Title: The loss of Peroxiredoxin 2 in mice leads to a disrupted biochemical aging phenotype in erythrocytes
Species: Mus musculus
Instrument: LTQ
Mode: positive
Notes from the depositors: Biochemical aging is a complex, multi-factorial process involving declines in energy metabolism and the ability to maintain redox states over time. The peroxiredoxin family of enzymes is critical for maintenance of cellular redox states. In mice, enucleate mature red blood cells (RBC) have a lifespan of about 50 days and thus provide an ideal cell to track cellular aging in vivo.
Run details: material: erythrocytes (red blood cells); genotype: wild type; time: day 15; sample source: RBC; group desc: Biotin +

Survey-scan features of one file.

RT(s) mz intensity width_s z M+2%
78 110.2 9.5e3 5 - -
78 323.3 8.9e3 7 - -
78 242.2 7.9e3 10 - -
78 470.1 2.3e4 2 1 12
78 206.1 1.3e4 5 - -
78 237.1 9.8e3 5 - -
78 235.0 2.0e4 4 - -
78 278.4 1.8e4 4 - -
78 556.1 1.5e4 3 - -
78 226.1 9.9e3 5 - -
78 256.1 9.8e3 10 - -
78 266.2 9.1e3 2 - -
78 578.8 7.8e3 2 - -
79 213.1 1.7e4 6 - -
79 220.0 9.9e3 5 - -
79 261.0 7.8e3 4 - -
79 312.1 7.8e3 3 - -
79 274.1 2.9e4 2 1 -
79 131.1 2.3e4 6 - -
79 209.2 1.8e4 9 - -
79 424.1 1.7e4 2 - -
79 336.1 8.5e3 3 - -
80 168.1 4.3e4 13 - -
80 164.0 2.6e4 6 - -
80 208.1 1.4e4 6 - -
80 385.0 1.4e4 2 - -
80 284.0 8.5e3 8 - -
80 288.0 7.6e3 3 - -
80 198.1 5.0e4 3 - -
80 400.1 3.3e4 3 1 -
80 292.1 2.9e4 2 - -
80 580.0 2.0e4 2 1 -
80 725.2 1.5e4 4 - -
80 366.0 1.4e4 2 - -
80 392.0 7.7e3 2 - -
80 340.2 7.5e3 2 - -
81 355.1 4.1e4 2 - -
81 338.1 1.8e4 3 - -
81 246.1 1.7e4 7 - -
81 636.2 1.3e4 2 - -
81 420.0 1.1e4 3 - -
81 315.1 9.1e3 4 - -
81 459.8 7.8e3 2 - -
81 705.3 6.5e4 2 - -
81 503.9 2.3e4 2 - -
81 320.2 2.1e4 2 - -
81 666.1 1.7e4 2 1 -
81 410.1 1.6e4 3 - -
81 414.6 1.4e4 2 - -
81 322.1 1.2e4 2 - -
81 399.3 1.1e4 3 - -
81 362.2 1.0e4 3 - -
81 408.9 9.2e3 3 - -
81 326.3 7.8e3 4 - -
81 404.8 7.5e3 2 - -
82 182.1 4.3e4 10 - -
82 347.2 3.0e4 2 1 -
82 314.1 9.6e3 3 - -
83 199.0 3.6e4 20 - -
83 160.1 1.7e4 9 - -
83 141.2 1.4e4 31 - -
83 111.1 9.1e3 18 - -
83 388.2 4.0e4 2 1 -
83 394.4 2.8e4 5 - -
83 262.1 2.2e4 2 1 -
83 775.1 1.8e4 2 1 -
83 329.2 1.3e4 4 - -
83 222.0 1.1e4 7 - -
84 313.0 1.2e4 17 - -
84 260.0 8.9e3 8 - -
84 130.1 2.2e4 9 - -
84 328.1 1.6e4 5 - -
84 214.1 1.5e4 27 - -
84 238.1 1.3e4 3 - -
84 236.1 1.1e4 9 - -
84 113.2 1.1e4 29 - -
85 180.1 3.1e4 9 - -
85 145.1 3.1e4 9 - -
85 163.1 2.4e4 21 - -
85 143.1 2.1e4 10 - -
85 104.2 2.0e4 16 - -
85 226.1 1.5e4 7 - -
85 110.2 1.1e4 6 - -
85 112.2 7.9e3 7 - -
85 253.1 7.6e3 8 - -
85 218.1 7.3e4 2 - -
85 209.9 3.1e4 8 - -
85 219.1 2.0e4 5 - -
85 161.1 1.7e4 9 - -
85 232.0 1.7e4 5 - -
85 189.1 1.6e4 29 - -
86 183.1 2.0e4 9 - -
86 201.1 1.8e4 19 - -
86 233.2 1.4e4 8 - -
86 228.1 1.0e4 8 - -
86 322.1 4.5e4 2 1 -
87 134.1 1.3e4 7 - -
87 207.1 1.2e4 9 - -
87 121.1 6.2e4 8 - -
87 168.1 5.7e4 9 - -
87 149.1 4.0e4 15 - -
87 205.1 3.5e4 8 - -
87 103.2 2.9e4 9 - -
87 128.1 2.2e4 9 - -
87 115.2 2.1e4 9 - -
87 116.1 1.7e4 9 - -
87 193.1 1.2e4 29 - -
87 120.1 1.2e4 7 - -
87 122.2 1.1e4 9 - -
87 220.0 9.6e3 29 - -
88 166.1 3.7e4 9 - -
88 162.1 1.8e4 16 - -
88 409.0 7.6e3 2 - -
88 383.7 7.5e3 6 - -
89 287.0 8.8e3 23 - -
90 528.6 5.1e4 3 - -
90 366.1 1.6e4 3 - -
90 285.1 1.4e4 3 - -
90 283.0 1.0e4 4 - -
90 446.9 8.3e3 3 - -
90 590.1 2.4e4 3 - -
90 302.9 1.3e4 3 - -
90 524.9 1.1e4 2 - -
90 301.1 8.5e3 6 - -
91 157.1 4.4e4 3 - -
91 267.4 4.2e4 3 - -
91 194.1 2.5e4 17 - -
91 536.9 1.6e4 3 - -
91 543.1 7.9e3 4 - -
91 133.2 6.4e4 2 - -
91 131.3 4.7e4 3 - -
91 145.1 3.3e4 7 - -
91 266.1 2.3e4 3 - -
91 307.1 1.6e4 3 - -
91 142.2 1.5e4 3 - -
91 303.2 1.5e4 4 - -
91 272.1 1.5e4 3 - -
91 412.9 1.4e4 2 - -
91 237.1 1.0e4 4 - -
91 248.1 9.3e3 6 - -
91 819.7 7.5e3 3 - -
91 241.0 2.3e4 3 - -
91 265.2 8.5e3 2 - -
91 419.0 7.5e3 6 - -
92 278.3 1.1e4 23 - -
92 205.1 3.0e4 19 - -
92 125.2 1.2e4 41 - -
93 127.2 3.1e4 8 - -
93 394.4 2.3e4 5 - -
93 444.2 1.8e4 3 1 -
93 254.1 7.5e3 12 - -
94 208.1 1.5e4 29 - -
94 466.0 9.0e3 5 - -
94 122.2 9.1e3 8 - -
97 162.1 1.5e4 20 - -
97 226.1 1.4e4 3 - -
98 394.5 2.9e4 7 - -
98 411.8 1.1e4 7 - -
98 645.1 2.9e4 1 - -
98 337.0 3.7e4 3 1 12
98 323.3 3.5e4 2 - -
99 336.9 3.5e4 3 1 13
99 187.1 3.1e4 21 - -
99 239.1 1.1e4 20 - -
99 302.2 8.8e3 2 - -
99 207.1 1.3e4 20 - -
99 350.0 8.4e3 2 - -
100 352.0 1.2e4 2 1 -
100 123.1 3.8e4 21 - -
100 173.0 3.2e4 29 - -
100 158.2 1.9e4 15 - -
100 144.1 1.8e4 16 - -
100 160.1 1.6e4 42 - -
101 411.4 1.9e4 15 - -
101 188.1 1.5e4 21 - -
101 422.1 9.4e3 2 1 -
101 164.0 3.0e4 20 - -
101 667.1 1.1e4 2 1 20
102 134.2 2.7e4 5 - -
102 117.1 2.0e4 7 - -
102 461.1 1.0e4 2 1 -
103 244.1 8.5e3 20 - -
103 240.1 3.3e4 2 - -
104 121.1 4.5e4 20 - -
104 267.1 8.5e3 19 - -
105 491.1 1.9e4 2 1 13
105 242.1 7.4e3 17 - -
106 410.7 1.2e4 5 - -
106 383.5 9.0e3 7 - -
107 233.2 1.4e4 13 - -
107 232.1 1.4e4 7 - -
108 255.1 1.0e4 20 - -
110 185.1 6.1e4 3 - -
110 302.2 3.8e4 1 - -
111 243.3 2.3e4 2 - -
111 280.0 2.0e4 2 - -
111 482.7 9.0e3 3 - -
111 343.1 8.5e3 2 - -
111 354.2 8.4e3 4 - -
111 452.2 7.8e3 2 - -
111 567.9 6.2e4 2 1 5
111 321.9 1.3e4 2 - -
111 446.1 1.2e4 2 - -
111 307.3 1.2e4 2 - -
111 368.0 1.1e4 2 - -
111 319.1 8.6e3 3 - -
111 567.1 8.6e3 3 - -
111 497.9 7.7e3 3 - -
112 279.0 2.9e4 51 - -
112 305.0 2.3e4 2 - -
112 308.1 1.6e4 3 - -
112 273.0 1.3e4 3 - -
112 445.2 1.3e4 2 - -
112 336.1 1.2e4 3 - -
112 390.2 1.1e4 2 - -
112 274.1 9.9e3 2 - -
112 592.2 9.5e3 3 - -
112 306.2 8.2e3 3 - -
112 369.2 8.2e3 2 - -
112 248.2 2.5e4 2 - -
112 329.3 1.2e4 7 - -
114 267.1 8.1e3 13 - -
114 100.1 6.5e4 3 - -
114 225.1 1.7e4 4 - -
114 380.2 1.1e4 2 1 27
114 491.2 1.0e4 2 1 -
114 253.1 7.7e3 20 - -
114 564.1 7.5e3 2 - -
115 410.6 1.4e4 11 - -
115 254.1 7.6e3 7 - -
116 394.4 3.6e4 7 - -
116 475.1 1.2e4 2 1 -
117 285.1 7.5e3 13 - -
117 436.1 6.0e4 3 1 8
118 121.1 4.6e4 20 - -
119 246.0 1.5e4 12 - -
119 195.1 7.1e4 18 - -
119 226.1 4.1e4 2 - -
119 231.1 2.6e4 2 - -
120 190.1 1.7e4 42 - -
120 286.1 1.1e4 3 - -
121 383.4 8.6e3 20 - -
121 316.2 5.1e4 2 1 8
121 422.0 1.7e4 2 1 12
122 304.0 7.8e3 16 - -
122 409.2 8.6e3 5 - -
123 233.1 9.0e3 5 - -
123 242.1 2.2e4 2 - -
123 445.1 3.2e4 2 1 9
123 411.5 2.4e4 9 - -
124 422.0 9.7e3 2 - -
126 412.5 7.8e3 4 - -
126 228.1 1.3e4 17 - -
126 255.1 1.3e4 15 - -
127 229.0 3.0e4 2 - -
127 279.9 3.2e4 4 - -
127 392.1 9.0e3 3 - -
128 533.2 7.6e3 2 - -
129 208.1 1.2e4 20 - -
129 239.1 1.2e4 20 - -
129 222.1 1.1e4 67 - -
129 257.1 7.7e3 41 - -
129 99.4 7.4e3 3 - -
129 411.7 2.8e4 6 - -
129 410.1 1.3e4 12 - -
130 410.7 1.9e4 4 - -
130 310.1 8.2e3 2 - -
131 129.1 5.4e4 4 - -
131 146.1 3.8e4 3 - -
131 278.3 1.3e4 3 - -
131 300.2 3.0e4 2 1 -
131 599.3 1.1e4 1 1 -
132 411.2 2.3e4 3 - -
133 232.1 3.6e4 3 - -
133 340.6 1.6e4 2 - -
133 681.2 9.0e3 2 - -
133 343.9 8.4e3 3 - -
133 320.2 7.5e3 4 - -
133 603.9 5.8e4 2 1 9
133 417.3 4.7e4 3 - -
133 312.1 1.8e4 3 - -
133 389.8 1.3e4 2 - -
133 331.1 1.2e4 2 - -
133 355.2 1.1e4 2 - -
133 425.7 9.8e3 2 - -
133 294.1 9.8e3 3 - -
133 318.1 8.4e3 3 - -
133 519.0 8.3e3 2 1 -
133 503.2 8.1e3 3 - -
133 379.9 7.5e3 3 - -
134 603.1 1.6e4 2 - -
134 354.3 9.5e3 16 - -
134 369.2 8.4e3 6 - -
134 308.9 9.4e3 3 - -
135 205.1 4.8e4 3 - -
135 410.7 1.8e4 4 - -
135 117.1 1.6e4 5 - -
136 256.1 7.2e4 3 1 -
136 261.1 1.3e4 3 - -
136 270.0 6.8e4 2 - -
136 445.1 3.0e4 3 1 -
136 275.1 1.4e4 2 - -
136 253.1 7.8e3 19 - -
137 164.0 4.4e4 16 - -
138 244.1 2.3e4 2 - -
138 245.1 2.2e4 5 - -
138 403.6 8.5e3 3 - -
138 411.1 3.1e4 4 - -
138 409.9 1.2e4 4 - -
139 523.8 1.0e4 6 1 -
139 132.1 1.6e4 44 - -
139 300.3 4.9e4 2 - -
139 239.3 2.5e4 6 - -
139 599.4 1.0e4 2 - -
140 121.1 3.9e4 16 - -
140 445.1 3.0e4 2 - -
140 165.0 2.6e4 24 - -
140 246.1 2.6e4 2 - -
140 247.1 9.7e3 6 - -
140 394.4 5.0e4 3 - -
140 357.2 1.1e4 2 - -
141 309.1 7.5e3 2 - -
141 224.0 2.5e4 20 - -
141 113.2 9.2e3 24 - -
143 194.1 2.3e4 22 - -
143 260.0 1.4e4 12 - -
144 126.2 1.3e4 5 - -
144 805.1 8.4e3 7 - -
144 154.1 1.1e4 17 - -
144 533.0 1.1e4 2 1 -
144 805.9 7.7e3 3 - -
145 138.2 1.3e4 23 - -
147 118.2 1.2e4 23 - -
147 473.1 9.1e3 2 - -
147 467.3 8.6e3 2 - -
147 468.1 4.7e4 2 1 15
147 469.0 9.7e3 4 - -
148 278.3 1.9e4 4 - -
149 264.1 8.8e3 3 - -
149 300.1 5.3e4 2 1 -
149 261.1 2.2e4 2 - -
149 160.1 1.7e4 23 - -
149 416.2 1.5e4 4 - -
149 329.2 1.3e4 15 - -
149 242.1 1.2e4 2 - -
149 226.1 1.0e4 20 - -
149 259.0 9.9e3 5 - -
149 507.9 8.7e3 4 - -
149 305.1 8.2e3 3 - -
150 206.0 5.7e4 2 - -
150 188.1 4.8e4 2 - -
150 193.1 1.6e4 13 - -
150 805.4 1.4e4 3 - -
150 441.8 1.1e4 4 - -
150 418.3 1.0e4 14 - -
150 319.1 9.2e3 2 - -
150 314.1 6.9e4 2 1 11
150 177.0 2.0e4 24 - -
150 218.1 2.0e4 24 - -
150 233.3 1.9e4 9 - -
150 328.1 1.1e4 2 - -
151 394.4 5.6e4 3 - -
152 230.1 1.8e4 9 - -
152 412.8 9.8e3 17 - -
152 474.1 3.3e4 2 1 18
153 162.1 1.9e4 24 - -
154 234.0 4.8e4 24 - -
154 228.1 3.0e4 2 - -
154 284.2 2.9e4 3 - -
154 258.1 1.9e4 2 - -
154 275.0 1.5e4 2 - -
154 257.1 1.4e4 4 - -
154 250.2 1.0e4 3 - -
154 249.2 8.1e3 3 - -
154 199.0 5.4e4 46 - -
154 180.2 4.8e4 23 - -
154 227.2 4.2e4 2 - -
154 179.1 3.5e4 3 - -
154 219.1 3.3e4 2 - -
154 214.1 2.1e4 4 - -
154 251.1 1.7e4 6 - -
154 220.1 1.7e4 13 - -
154 239.1 1.4e4 17 - -
154 236.1 1.0e4 7 - -
154 289.1 9.2e3 3 - -
154 297.1 7.8e3 7 - -
155 161.0 1.7e4 24 - -
155 270.3 8.0e3 11 - -
156 192.1 5.3e4 2 - -
156 261.2 5.1e4 2 1 -
156 359.9 2.9e4 2 1 8
156 229.1 1.8e4 4 - -
156 221.1 1.3e4 4 - -
156 269.2 9.8e3 12 - -
156 308.1 7.6e3 4 - -
156 358.9 6.8e4 1 - -
156 411.1 3.6e4 6 - -
156 300.0 3.4e4 2 - -
156 190.1 3.0e4 8 - -
156 299.1 2.7e4 2 - -
